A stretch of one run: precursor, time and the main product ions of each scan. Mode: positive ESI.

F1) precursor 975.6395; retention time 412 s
973.4009 6
597.3351 6
592.3754 6
544.3320 9
522.3557 9
519.3256 8
518.3207 17
498.3386 8
497.3423 27
496.3387 100
485.2724 6
478.3491 8
478.3214 6
459.2433 7
440.3620 6
261.1584 6
184.0762 15
104.1118 11

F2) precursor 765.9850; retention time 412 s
762.9511 14
740.3618 13
544.3453 15
523.3350 18
519.3223 47
518.4805 14
518.3176 100
516.3328 15
515.8180 14
496.4281 15
496.3441 60
486.0043 16
460.2668 14
459.2448 17
234.1534 13
195.7938 12
184.0739 22
104.1145 29

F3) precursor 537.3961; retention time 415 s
537.4000 90
535.3429 33
375.1402 36
364.3003 34
363.2922 43
337.2759 41
323.2682 33
267.1943 32
263.2224 36
259.1681 34
184.0764 100
163.0067 35
155.1254 38
151.1114 50
146.9258 33
133.1072 39
93.0809 37
86.1062 43

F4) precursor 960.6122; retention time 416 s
539.3123 3
522.3578 3
519.3229 3
502.2916 4
482.3107 7
481.3083 37
480.3057 100
463.3006 8
462.3676 3
462.2941 20
420.2523 4
340.2953 6
339.2894 33
308.3398 3
308.2917 3
265.2477 3
216.0613 6
104.1149 3

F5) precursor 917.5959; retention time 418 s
544.3361 61
522.3539 25
519.2952 16
518.3099 17
485.2621 29
482.3659 18
481.3108 54
480.3052 100
463.2985 19
462.2960 49
460.2792 21
438.2919 47
390.2613 18
340.2899 19
339.2880 25
284.2895 16
118.9647 16
104.1116 32

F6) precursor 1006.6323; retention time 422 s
674.2899 5
642.8225 5
545.3332 5
544.3334 6
524.3542 6
523.3570 32
522.4485 5
522.3538 100
519.4087 5
518.3160 13
497.3374 5
496.3284 7
459.2362 5
366.2068 5
229.0562 5
198.9801 5
184.1000 5
104.1138 9

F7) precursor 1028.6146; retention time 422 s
871.4390 11
625.3654 9
547.3464 13
546.3459 13
545.3344 28
544.3370 100
522.3524 14
518.3294 10
496.3389 13
485.2755 12
450.2909 8
303.3165 9
232.0896 10
178.1161 8
140.0825 9
106.0586 9
104.1392 9
104.1124 15

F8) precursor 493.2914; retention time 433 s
472.2037 15
387.1463 13
355.1314 13
354.3071 24
353.3036 32
301.1191 16
259.0013 14
258.1042 16
242.2856 12
184.0743 100
163.0267 14
123.1197 13
109.1096 14
104.1125 32
98.9937 14
86.1090 14
81.0784 12
79.0616 13

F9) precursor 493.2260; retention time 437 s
493.2304 37
463.2058 13
461.2001 29
422.1625 12
395.2294 12
319.3371 14
229.0774 11
224.2056 12
198.9803 13
184.0751 100
183.7874 13
166.0915 17
156.9650 28
141.0771 13
137.1340 13
124.9423 22
104.1117 26
48.0145 11

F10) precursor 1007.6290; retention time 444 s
527.3613 3
527.3039 3
526.3770 4
526.3049 7
525.3697 12
524.3672 16
504.3076 4
483.3257 21
482.3237 100
466.3237 4
465.3161 10
464.3111 10
342.3052 6
341.3042 25
238.7324 3
198.0590 4
184.0767 7
106.0547 5

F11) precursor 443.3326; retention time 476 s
443.3326 100
441.2940 8
438.1835 9
429.1799 10
401.8607 9
387.1346 11
351.1680 12
281.2483 9
239.1225 9
201.0551 9
198.1205 8
189.0443 11
185.0914 12
182.0857 11
177.0568 8
165.0531 9
156.0325 10
121.1012 9

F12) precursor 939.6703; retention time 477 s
823.2103 6
638.9488 6
541.1472 6
540.4029 8
539.3917 8
538.3937 38
537.3922 100
537.1949 6
499.1519 6
437.2189 6
427.2622 6
425.2633 25
421.2339 6
421.1955 6
320.2296 6
196.1057 6
164.9443 6
104.1150 6

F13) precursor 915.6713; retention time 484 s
780.5570 4
541.1981 3
540.4006 4
539.3950 18
538.3971 44
537.3931 100
531.8191 4
520.4022 3
417.3146 3
405.3000 4
405.2352 3
403.2768 4
402.2701 3
401.2689 11
377.2731 3
369.2684 3
187.1524 3
137.1388 3

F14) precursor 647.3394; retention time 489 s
647.3401 100
645.4236 8
417.2924 9
377.2672 10
348.2859 26
348.1987 20
347.2650 8
347.1951 60
343.2208 9
342.1805 20
341.1794 25
335.2566 20
321.2372 11
240.1844 8
206.1292 8
205.1116 8
195.1633 8
132.1083 12

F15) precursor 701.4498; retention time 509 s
685.9233 6
391.2088 6
386.3291 6
374.2109 29
373.2109 100
372.1826 7
369.2008 9
363.2232 6
331.2682 6
327.2213 6
276.9741 7
272.1521 5
248.7995 8
210.1408 7
204.2326 8
184.0763 67
182.0963 6
125.0771 6

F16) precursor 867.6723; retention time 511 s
591.3222 3
540.4001 4
539.3959 11
538.3987 38
537.4889 5
537.3941 100
529.2872 3
455.3127 3
417.7432 3
397.2717 3
385.2715 3
357.9467 3
356.0875 3
353.2835 3
353.1583 3
280.1661 3
251.1223 4
204.0880 3

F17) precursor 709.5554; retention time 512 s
448.3234 9
412.1950 8
381.2839 12
380.2859 15
379.2822 100
379.1579 11
377.2961 8
363.3292 9
354.2651 35
353.2636 96
353.1951 8
351.2514 11
350.3178 8
349.2434 9
290.9986 9
285.1485 8
284.9270 9
173.0592 7

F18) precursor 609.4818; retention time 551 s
525.1750 17
407.2388 14
403.1414 12
385.3419 13
359.2079 14
350.1076 14
330.1518 14
328.2294 28
327.8839 14
327.2273 100
315.1916 15
258.1098 12
227.0126 14
223.0349 12
184.0834 49
170.9817 13
140.0687 15
111.0202 17

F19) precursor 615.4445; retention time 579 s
615.4407 100
613.8804 10
611.8824 10
599.5101 9
595.4384 11
567.4192 10
444.3222 9
334.1986 13
333.2653 10
302.7982 9
267.0610 11
213.1167 13
199.0648 12
184.8901 11
182.1476 9
138.9114 11
127.0837 12
121.0314 9

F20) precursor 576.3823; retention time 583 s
576.3821 100
573.5026 12
573.4337 11
559.5471 9
534.0116 9
521.3495 9
375.2160 9
373.1243 9
351.1750 9
344.2325 9
221.1384 9
193.1216 10
189.1589 12
188.1078 13
165.0963 12
154.1732 10
144.0772 10
140.0707 9

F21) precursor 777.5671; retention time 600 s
777.5711 100
775.5031 10
732.4805 12
697.5607 12
663.4476 10
437.2473 10
425.3212 11
391.2400 10
383.2796 10
233.1740 10
211.0609 11
203.1261 13
186.1311 11
184.0762 36
133.0564 12
126.0302 10
117.1036 12
104.1087 11

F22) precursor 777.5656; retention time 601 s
777.5651 100
637.5458 13
637.4651 11
589.3784 10
564.7872 10
561.4003 11
504.6768 10
438.2072 10
431.3309 10
369.2404 11
314.2036 11
307.1884 10
215.1578 12
203.1257 20
131.0802 9
131.0416 12
125.0034 10
117.0978 10

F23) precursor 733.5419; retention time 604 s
733.5450 100
615.4522 13
575.0394 15
569.1959 14
513.8298 15
427.1688 14
405.1872 12
352.1486 12
195.8608 14
185.0753 12
184.0732 46
181.0867 16
177.1098 14
169.0481 13
133.0887 12
129.0564 13
91.0687 13
87.0549 16

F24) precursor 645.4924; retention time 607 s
645.4900 100
643.4236 8
642.5214 8
633.4285 8
597.3943 8
561.6567 9
551.3076 9
505.3845 10
502.1721 8
434.2852 8
391.3153 8
309.1679 8
299.1666 10
247.9758 9
209.0849 8
197.0784 7
143.0746 9
135.0912 9

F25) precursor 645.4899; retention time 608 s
645.4914 100
640.6628 9
616.1915 8
599.5676 7
575.4346 9
481.2571 7
477.3535 6
469.3569 7
444.1622 6
442.2581 7
416.8859 7
371.1592 10
312.2160 6
303.2025 7
247.2093 6
215.1467 7
179.1737 7
140.9143 8

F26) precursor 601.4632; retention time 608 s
601.4640 100
599.4523 8
586.2617 8
570.6712 8
528.7197 9
498.1749 9
496.3752 7
457.4227 7
301.2225 7
279.2482 7
245.2256 7
239.1430 8
227.1260 7
193.1992 8
176.1481 8
165.1118 9
162.9149 9
109.1037 8

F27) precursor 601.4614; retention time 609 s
601.4636 100
591.2238 6
543.3629 7
521.3127 6
518.6066 6
509.0047 6
459.3967 5
373.1432 5
371.2257 5
278.0233 7
261.9779 6
257.2442 7
257.0020 5
244.2114 6
237.1496 6
233.0382 7
164.9251 5
123.1239 8

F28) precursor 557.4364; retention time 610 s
557.4346 100
555.5053 7
473.4345 9
389.3427 8
357.1413 9
321.2326 7
313.0027 8
303.1743 7
293.0873 8
284.8192 8
284.2928 8
197.0974 8
183.0656 8
172.0484 7
148.0042 9
124.0896 7
123.0423 8
99.0844 8

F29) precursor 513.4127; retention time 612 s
513.4103 100
510.8427 7
479.1498 5
463.6990 6
463.2539 7
389.2462 6
365.9872 6
360.9130 7
350.2007 5
347.0496 6
336.7984 6
280.2596 7
275.1022 6
256.2601 8
162.9102 6
127.1174 6
96.9302 7
55.8992 7

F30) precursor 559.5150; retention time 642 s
559.5127 100
557.4578 14
557.1251 13
516.3005 18
515.4357 21
501.3622 13
420.3846 13
406.3088 15
354.1100 13
328.8421 14
309.1684 12
295.1544 15
293.2451 16
226.9438 15
184.8916 12
179.0730 12
170.9402 13
146.9186 15

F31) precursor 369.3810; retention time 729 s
369.3769 69
367.2067 28
327.2294 33
325.2080 47
324.3238 100
301.1695 28
300.1183 27
281.1404 29
230.9335 29
224.0947 27
176.0682 45
175.1437 28
165.0958 30
137.0986 33
135.0058 34
126.9822 30
95.0892 30
80.9546 32

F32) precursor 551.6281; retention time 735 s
551.6296 100
549.5308 22
517.1288 20
487.2154 26
380.9294 26
313.1830 19
295.1541 20
264.9858 22
240.0426 21
216.9210 36
202.9848 18
199.0983 19
176.0653 18
162.9963 19
135.0067 20
132.9970 20
107.9723 26
90.9985 19

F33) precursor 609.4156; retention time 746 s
609.4137 100
521.6404 19
521.5812 16
450.8989 22
385.2515 18
334.8452 19
282.3224 25
270.9781 16
270.3058 17
246.1665 17
226.9493 16
216.9172 16
184.9804 21
177.0223 16
175.0391 16
131.1625 18
87.0511 16
80.9567 18

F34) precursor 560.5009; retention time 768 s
560.4970 100
558.5067 13
545.3811 14
515.3509 11
505.2541 11
500.7023 11
446.7841 12
399.2359 12
294.9624 12
260.0994 13
254.8653 12
242.2864 11
239.0793 12
227.0540 14
158.9685 14
149.9939 14
142.0633 11
90.0132 11

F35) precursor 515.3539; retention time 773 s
515.3500 100
513.4967 13
513.4013 17
512.4942 38
473.2663 13
411.0333 20
371.1801 13
323.1597 13
315.0919 13
295.1570 17
283.2635 13
259.1257 13
256.2611 30
231.0581 15
217.8724 15
158.9709 17
148.9926 28
107.0928 14

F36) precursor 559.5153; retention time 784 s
559.5175 100
557.4866 37
557.4402 30
536.3582 24
357.1582 18
343.1757 19
336.2439 21
301.9962 19
296.8985 20
284.9624 18
226.9479 21
196.8693 18
176.1510 23
171.1065 18
160.0383 19
148.9833 18
135.0058 19
90.9834 18

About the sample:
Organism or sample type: Mus musculus
Instrument: maXis
Run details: health: healthy; sex: female; method: extraction ethanol-water (9:1); C18 positive ESI; genotype: germ free; extract: ethanol-water (9:1)
Data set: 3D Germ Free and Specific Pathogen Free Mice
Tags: mouse
